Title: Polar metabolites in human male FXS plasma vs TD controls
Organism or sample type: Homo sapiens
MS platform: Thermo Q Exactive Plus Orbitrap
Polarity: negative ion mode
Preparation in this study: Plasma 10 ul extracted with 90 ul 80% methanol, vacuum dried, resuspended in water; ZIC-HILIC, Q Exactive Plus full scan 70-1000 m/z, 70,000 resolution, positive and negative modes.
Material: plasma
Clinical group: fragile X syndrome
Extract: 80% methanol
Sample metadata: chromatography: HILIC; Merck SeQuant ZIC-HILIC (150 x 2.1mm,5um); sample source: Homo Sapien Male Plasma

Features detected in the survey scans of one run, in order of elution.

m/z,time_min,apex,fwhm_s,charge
103.998,5.59,9.1e4,20,-
127.039,5.59,8.9e4,27,-
128.080,5.59,8.7e4,13,-
123.901,5.59,8.6e4,7,-
196.072,5.59,7.9e4,13,-
128.028,5.59,7.5e4,9,-
379.978,5.62,5.9e5,16,1
129.031,5.62,2.9e5,20,-
303.998,5.62,2.2e5,14,-
155.009,5.62,1.3e5,14,-
324.972,5.62,1.0e5,11,-
411.057,5.62,8.4e4,17,-
201.113,5.62,7.4e4,9,-
149.045,5.64,6.2e5,17,-
137.103,5.64,5.1e5,16,-
304.053,5.64,2.3e5,21,1
139.006,5.64,1.7e5,16,-
140.985,5.64,1.6e5,17,-
126.904,5.64,1.6e5,14,-
109.028,5.64,9.6e4,71,-
395.132,5.64,9.1e4,14,-
187.006,5.64,7.6e4,21,-
149.994,5.66,6.5e4,9,-
116.070,5.69,5.6e5,18,-
178.071,5.69,1.6e5,17,-
190.061,5.69,7.9e4,11,-
354.107,5.71,1.1e5,10,1
245.078,5.71,8.5e4,13,-
238.128,5.74,1.6e5,103,-
94.976,5.74,1.5e5,11,-
170.081,5.74,8.0e4,33,-
238.084,5.74,7.2e4,30,-
152.034,5.74,6.5e4,16,-
93.033,5.76,6.0e5,51,-
147.029,5.76,1.8e5,18,-
150.039,5.76,1.2e5,14,-
185.046,5.76,9.8e4,10,-
218.068,5.76,8.3e4,20,-
155.045,5.76,7.5e4,24,-
323.009,5.76,7.4e4,13,-
105.018,5.76,7.3e4,18,-
324.005,5.76,7.3e4,14,-
153.066,5.76,6.5e4,7,-
156.066,5.76,6.5e4,31,-
90.008,5.78,7.2e5,59,-
322.009,5.78,5.9e5,13,-
154.057,5.78,4.1e5,11,-
103.998,5.78,1.3e5,27,-
205.072,5.78,1.3e5,9,-
187.072,5.78,1.3e5,20,-
142.040,5.78,1.3e5,13,-
172.070,5.78,1.1e5,11,-
142.065,5.78,1.1e5,14,-
217.072,5.78,1.0e5,16,-
180.077,5.78,9.9e4,16,-
212.057,5.78,9.7e4,10,-
165.040,5.78,9.1e4,13,-
103.002,5.78,9.0e4,30,-
115.029,5.78,8.8e4,13,-
235.073,5.78,8.6e4,18,-
172.051,5.78,8.5e4,21,-
140.045,5.78,8.4e4,16,-
320.162,5.78,8.1e4,10,-
411.090,5.78,7.9e4,37,-
141.030,5.78,7.7e4,7,-
124.006,5.78,6.8e4,28,-
92.032,5.78,6.5e4,6,-
116.049,5.81,3.4e5,13,-
437.015,5.81,1.2e5,13,1
115.014,5.81,1.1e5,23,-
236.105,5.81,9.4e4,18,-
317.995,5.81,8.2e4,13,-
157.076,5.81,7.8e4,13,-
429.155,5.81,4.1e5,13,1
328.023,5.81,8.6e4,16,-
158.060,5.83,3.0e5,20,-
185.056,5.83,2.0e5,14,-
414.171,5.83,1.9e5,16,1
220.101,5.83,8.0e4,31,-
265.057,5.83,7.9e4,17,-
395.973,5.83,6.7e4,14,-
455.026,5.84,1.1e5,13,1
126.019,5.85,5.9e5,14,-
225.064,5.85,3.9e5,19,1
193.071,5.85,2.6e5,23,-
132.029,5.85,1.5e5,14,-
343.064,5.85,6.9e4,34,-
203.092,5.88,1.3e5,19,-
217.061,5.88,8.1e4,6,-
320.011,5.88,6.5e4,10,-
399.030,5.88,6.4e4,20,1
94.976,5.90,1.4e5,7,-
249.007,5.90,1.2e5,11,-
84.044,5.90,9.7e4,16,-
201.089,5.90,8.2e4,16,-
187.097,5.90,8.0e4,16,-
137.046,5.90,7.8e4,19,-
181.050,5.90,6.8e4,9,-
156.951,5.90,6.8e4,16,-
172.070,5.90,6.7e4,17,-
194.905,5.93,4.5e5,107,-
74.992,5.93,9.4e4,21,-
243.992,5.93,6.6e4,13,-
79.956,5.95,2.1e5,29,-
136.039,5.95,1.2e5,36,-
215.023,5.95,7.1e4,9,-
116.927,5.97,4.0e5,46,-
173.056,5.97,2.4e5,31,-
93.044,5.97,1.7e5,19,-
76.003,5.97,1.6e5,19,-
147.048,5.97,1.3e5,14,-
133.991,5.97,1.1e5,96,-
98.035,5.97,1.0e5,36,-
376.934,5.97,9.3e4,9,-
167.034,5.97,8.4e4,9,-
172.991,5.97,7.5e4,23,-
117.054,5.97,7.2e4,13,-
158.081,5.97,6.9e4,16,-
385.971,5.97,6.9e4,13,-
94.040,5.97,6.7e4,17,-
307.994,6.00,5.8e5,12,-
130.050,6.00,4.4e5,17,-
141.066,6.00,1.7e5,17,-
100.003,6.00,9.6e4,20,-
187.006,6.00,8.8e4,24,-
134.972,6.00,8.8e4,19,-
217.072,6.00,8.3e4,7,-
213.077,6.00,8.2e4,17,-
278.125,6.00,6.8e4,16,-
136.023,6.02,9.0e4,10,-
108.032,6.02,7.2e4,9,-
102.018,6.04,3.2e5,17,-
309.990,6.04,8.5e4,11,-
291.046,6.04,6.7e4,10,-
169.051,6.07,1.2e5,30,-
185.046,6.07,1.1e5,14,-
155.035,6.07,1.1e5,16,-
188.093,6.07,9.7e4,14,-
115.029,6.07,9.2e4,14,-
151.039,6.07,8.7e4,26,-
151.061,6.07,8.6e4,34,-
121.003,6.07,7.9e4,11,-
172.051,6.07,7.7e4,6,-
149.054,6.07,7.1e4,14,-
109.028,6.09,9.7e4,24,-
298.097,6.09,9.5e4,7,-
104.024,6.09,8.2e4,7,-
212.057,6.09,8.0e4,7,-
99.044,6.09,7.3e4,40,-
99.007,6.12,3.0e5,26,-
161.008,6.12,1.6e5,14,-
163.053,6.12,1.5e5,6,-
241.038,6.12,1.3e5,16,-
222.098,6.12,1.1e5,14,-
79.029,6.12,6.8e4,14,-
224.031,6.12,1.4e5,15,-
185.042,6.14,2.5e5,14,-
201.034,6.14,2.2e5,11,-
135.011,6.14,1.9e5,100,-
360.972,6.14,9.2e4,14,-
131.090,6.14,8.8e4,6,-
144.995,6.14,8.6e4,11,-
259.130,6.14,7.5e4,17,-
164.034,6.14,6.6e4,20,-
239.140,6.14,2.6e5,110,-
313.931,6.14,2.1e5,3,-
199.037,6.16,5.8e5,14,-
110.975,6.16,2.6e5,108,-
197.081,6.16,2.1e5,17,-
238.108,6.16,1.3e5,103,-
224.027,6.16,1.0e5,14,-
127.039,6.16,9.2e4,60,-
118.050,6.16,8.7e4,7,-
340.203,6.16,7.6e4,102,-
277.015,6.16,6.7e4,13,-
297.153,6.19,4.0e5,80,1
116.927,6.19,4.0e5,61,-
180.033,6.19,3.7e5,23,-
140.071,6.19,2.4e5,100,-
331.027,6.19,1.5e5,14,-
137.986,6.19,1.1e5,50,-
225.024,6.19,1.0e5,15,-
209.066,6.19,9.4e4,14,-
127.075,6.19,9.4e4,20,-
89.036,6.19,6.5e4,6,-
301.005,6.19,7.5e5,16,1
170.996,6.21,7.4e5,104,-
153.030,6.21,6.8e5,17,-
339.200,6.21,3.8e5,78,-
265.148,6.21,3.3e5,93,-
157.024,6.21,2.7e5,13,-
137.939,6.21,1.4e5,71,-
163.051,6.21,1.0e5,17,-
102.026,6.21,8.9e4,13,-
183.040,6.21,6.7e4,7,-
113.034,6.24,2.9e5,20,-
94.976,6.24,1.5e5,14,-
182.046,6.24,1.4e5,4,-
253.084,6.24,1.0e5,4,-
119.043,6.24,9.9e4,9,-
117.045,6.24,9.5e4,23,-
225.035,6.24,9.1e4,13,-
229.072,6.24,7.7e4,96,-
168.049,6.24,7.5e4,17,-
76.003,6.26,3.4e5,9,-
197.031,6.26,1.4e5,13,-
171.040,6.26,1.3e5,19,-
126.055,6.26,1.1e5,51,-
100.003,6.26,8.6e4,7,-
191.019,6.31,5.6e5,14,-
135.030,6.31,2.6e5,20,-
136.990,6.31,1.0e5,71,-
93.045,6.31,9.0e4,17,-
153.066,6.31,6.9e4,19,-
138.055,6.31,6.8e4,10,-
186.078,6.33,7.8e5,19,-
105.045,6.33,7.6e5,26,1
129.018,6.33,6.8e5,19,-
147.067,6.33,6.0e5,26,-
108.019,6.33,5.7e5,17,-
175.062,6.33,5.6e5,19,-
107.024,6.33,5.3e5,20,-
162.066,6.33,5.2e5,19,-
198.078,6.33,4.8e5,14,-
172.062,6.33,4.5e5,19,-
146.071,6.33,4.4e5,20,-
177.077,6.33,4.4e5,19,-
173.046,6.33,4.3e5,24,-
173.082,6.33,3.8e5,26,-
146.035,6.33,3.8e5,20,-
213.089,6.33,3.5e5,20,-
160.051,6.33,3.5e5,24,-
152.045,6.33,2.6e5,16,-
158.046,6.33,2.6e5,20,-
116.024,6.33,2.6e5,19,-
133.040,6.33,2.5e5,26,-
183.067,6.33,2.5e5,16,-
161.082,6.33,2.2e5,13,-
196.062,6.33,2.2e5,16,-
228.089,6.33,2.2e5,15,-
174.066,6.33,2.1e5,14,-
200.057,6.33,2.1e5,26,-
212.094,6.33,2.0e5,19,-
119.060,6.33,2.0e5,26,-
120.019,6.33,2.0e5,19,-
191.057,6.33,2.0e5,19,-
148.062,6.33,1.9e5,14,-
162.078,6.33,1.9e5,16,-
211.073,6.33,1.7e5,14,-
178.061,6.33,1.7e5,17,-
164.082,6.33,1.7e5,26,-
199.073,6.33,1.7e5,14,-
158.071,6.33,1.6e5,20,-
135.019,6.33,1.5e5,20,-
203.093,6.33,1.4e5,24,-
147.029,6.33,1.4e5,53,-
104.024,6.33,1.3e5,6,-
169.051,6.33,1.3e5,20,-
97.003,6.33,1.3e5,14,-
140.045,6.33,1.3e5,19,-
176.082,6.33,1.3e5,13,-
203.057,6.33,1.3e5,16,-
199.062,6.33,1.2e5,20,-
172.070,6.33,1.2e5,13,-
115.014,6.33,1.2e5,14,-
204.089,6.33,1.2e5,19,-
79.029,6.33,1.1e5,11,-
118.003,6.33,1.1e5,23,-
215.093,6.33,1.1e5,17,-
176.046,6.33,1.1e5,24,-
188.093,6.33,1.1e5,16,-
115.050,6.33,1.1e5,14,-
149.035,6.33,1.1e5,20,-
190.061,6.33,1.0e5,7,-
320.048,6.33,1.0e5,14,-
137.046,6.33,1.0e5,7,-
187.073,6.33,9.9e4,13,-
251.105,6.33,9.6e4,22,-
108.032,6.33,9.0e4,11,-
137.071,6.33,8.9e4,7,-
192.077,6.33,8.7e4,9,-
89.036,6.33,8.0e4,17,-
227.068,6.33,7.8e4,7,-
220.083,6.33,6.9e4,4,-
240.100,6.33,6.9e4,9,-
233.078,6.33,6.8e4,16,-
181.071,6.33,6.8e4,9,-
84.942,6.33,6.6e4,9,-
217.072,6.36,1.1e5,11,-
103.002,6.36,9.8e4,29,-
154.086,6.36,9.7e4,61,-
140.985,6.36,6.8e4,6,-
172.991,6.38,7.7e4,6,-
94.976,6.40,1.6e5,13,-
94.991,6.40,9.7e4,6,-
173.056,6.40,9.4e4,16,-
218.068,6.40,8.8e4,9,-
319.067,6.43,3.2e5,13,-
288.909,6.43,1.4e5,25,-
152.995,6.43,1.3e5,13,-
142.040,6.43,1.3e5,13,-
132.065,6.43,1.2e5,16,-
213.077,6.43,9.6e4,23,-
235.953,6.43,9.1e4,19,-
292.034,6.43,8.0e4,11,-
172.951,6.43,7.6e4,21,-
256.059,6.43,6.6e4,34,-
234.921,6.45,3.8e5,54,-
121.087,6.45,3.5e5,14,-
286.912,6.45,2.9e5,30,-
187.097,6.45,1.2e5,31,-
313.931,6.45,1.2e5,26,-
117.068,6.45,1.1e5,13,-
187.006,6.45,8.2e4,33,-
219.088,6.45,7.0e4,6,-
172.969,6.45,6.9e4,19,-
211.028,6.45,6.9e4,10,-
255.133,6.45,1.0e5,12,-
302.037,6.45,8.5e4,10,-
290.037,6.47,7.8e5,15,-
300.040,6.47,2.9e5,47,-
175.072,6.47,1.2e5,13,-
185.046,6.47,1.1e5,19,-
152.001,6.50,6.6e5,83,-
134.972,6.50,1.2e5,33,-
195.905,6.50,8.4e4,63,-
136.039,6.50,8.3e4,23,-
233.924,6.52,5.6e5,49,-
370.869,6.52,2.8e5,33,1
116.074,6.52,1.2e5,13,-
74.992,6.52,9.6e4,11,-
78.973,6.52,8.0e4,11,-
291.037,6.52,7.3e4,13,-
115.050,6.52,6.6e4,10,-
294.888,6.53,2.0e5,53,-
139.006,6.55,2.7e5,60,-
209.066,6.55,1.7e5,13,-
172.949,6.55,1.1e5,29,-
116.066,6.55,1.0e5,17,-
156.951,6.55,9.3e4,49,-
430.836,6.55,6.8e4,24,1
93.033,6.57,6.4e5,34,-
194.939,6.57,2.9e5,51,-
135.030,6.57,2.1e5,4,-
144.066,6.57,1.3e5,41,-
140.034,6.57,1.2e5,49,-
126.019,6.57,8.2e4,24,-
165.066,6.57,7.4e4,16,-
123.901,6.59,9.9e4,76,-
99.044,6.59,9.0e4,20,-
220.101,6.59,8.8e4,14,-
166.050,6.59,8.2e4,60,-
251.101,6.62,9.6e4,9,-
94.976,6.64,1.7e5,4,-
74.992,6.64,9.7e4,6,-
89.013,6.66,1.9e5,9,-
241.084,6.66,1.4e5,4,-
309.007,6.66,1.4e5,20,-
169.051,6.66,1.4e5,6,-
199.073,6.66,1.3e5,6,-
146.054,6.66,1.2e5,6,-
138.030,6.66,1.2e5,7,-
114.050,6.66,1.2e5,6,-
147.055,6.66,1.0e5,13,-
289.063,6.66,9.5e4,21,-
197.082,6.66,8.6e4,6,-
217.072,6.66,8.2e4,16,-
212.057,6.66,7.2e4,14,-
222.078,6.66,6.6e4,10,1
122.071,6.66,6.5e4,7,-
221.104,6.66,6.5e4,4,-
288.022,6.69,5.5e5,10,-
166.017,6.69,2.2e5,91,-
170.081,6.69,9.0e4,39,-
213.078,6.69,8.2e4,6,-
311.004,6.69,7.4e4,21,-
80.964,6.71,6.1e5,9,-
119.072,6.71,2.6e5,14,-
115.052,6.71,1.0e5,10,-
135.066,6.71,9.5e4,6,-
153.030,6.71,8.6e4,6,-
366.053,6.71,8.5e4,49,-
78.973,6.71,8.3e4,23,-
136.998,6.71,6.7e4,9,-
95.012,6.74,8.5e4,10,-
343.044,6.74,7.7e4,10,-
118.050,6.74,7.5e4,20,-
94.970,6.74,6.9e4,9,-
323.988,6.74,2.0e5,20,-
187.108,6.76,2.0e5,14,-
432.010,6.76,1.5e5,14,-
163.039,6.76,1.1e5,16,-
178.043,6.76,7.3e4,11,-
342.043,6.76,6.4e5,14,-
360.052,6.76,1.2e5,13,1
186.086,6.78,6.2e5,14,-
93.033,6.78,6.1e5,6,-
80.964,6.78,5.5e5,10,-
383.123,6.78,2.6e5,11,-
371.134,6.78,1.7e5,11,1
